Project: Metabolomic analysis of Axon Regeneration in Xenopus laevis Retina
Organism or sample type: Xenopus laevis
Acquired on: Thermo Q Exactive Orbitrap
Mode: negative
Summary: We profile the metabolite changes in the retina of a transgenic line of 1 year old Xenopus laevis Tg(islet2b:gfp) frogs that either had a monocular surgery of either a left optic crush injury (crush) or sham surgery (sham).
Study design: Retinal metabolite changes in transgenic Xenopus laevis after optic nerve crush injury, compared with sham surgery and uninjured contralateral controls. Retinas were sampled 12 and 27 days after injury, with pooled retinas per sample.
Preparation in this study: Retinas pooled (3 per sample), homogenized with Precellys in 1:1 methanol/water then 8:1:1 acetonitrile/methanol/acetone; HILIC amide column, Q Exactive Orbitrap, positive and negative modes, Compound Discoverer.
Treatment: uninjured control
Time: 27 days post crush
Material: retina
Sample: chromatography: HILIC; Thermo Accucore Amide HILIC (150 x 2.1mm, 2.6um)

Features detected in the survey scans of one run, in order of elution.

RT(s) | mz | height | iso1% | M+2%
883 | 167.8360 | 5.6e4 | - | -
883 | 236.0959 | 5.3e4 | 15 | 35
883 | 421.2270 | 5.1e4 | - | -
883 | 136.8622 | 5.1e4 | - | -
883 | 148.0065 | 4.7e4 | - | -
883 | 132.8992 | 4.5e4 | - | -
883 | 125.8992 | 4.0e4 | 17 | 37
883 | 135.9700 | 4.0e4 | - | -
883 | 189.9206 | 3.9e4 | - | -
883 | 188.8970 | 3.9e4 | - | -
883 | 145.9227 | 3.9e4 | 14 | -
883 | 232.1090 | 3.5e4 | - | -
883 | 260.1407 | 3.4e4 | 13 | -
883 | 206.0125 | 2.5e4 | - | -
883 | 182.0219 | 2.4e4 | - | -
883 | 246.1248 | 2.3e4 | 20 | -
883 | 293.0896 | 2.2e4 | - | -
883 | 119.0339 | 2.2e4 | - | -
883 | 284.0811 | 2.0e4 | - | -
883 | 259.8164 | 1.9e4 | - | -
883 | 298.9432 | 1.9e4 | - | -
883 | 423.2075 | 1.8e4 | 23 | 34
883 | 99.9246 | 1.8e4 | - | -
883 | 265.1481 | 1.7e4 | - | -
883 | 140.9118 | 1.7e4 | - | -
883 | 280.0704 | 1.6e4 | - | -
883 | 248.9733 | 1.5e4 | - | -
883 | 117.9999 | 1.5e4 | - | -
883 | 219.0906 | 1.4e4 | - | -
883 | 278.0733 | 1.3e4 | - | -
883 | 197.0380 | 1.2e4 | - | -
883 | 164.8992 | 1.2e4 | - | -
883 | 171.8300 | 1.2e4 | - | -
883 | 119.9459 | 1.2e4 | - | -
883 | 117.9276 | 1.2e4 | - | -
883 | 259.0012 | 1.1e4 | - | -
883 | 328.1282 | 1.0e4 | - | -
883 | 211.9731 | 1.0e4 | - | -
883 | 70.9448 | 1.0e4 | - | -
883 | 146.9210 | 9.7e3 | - | -
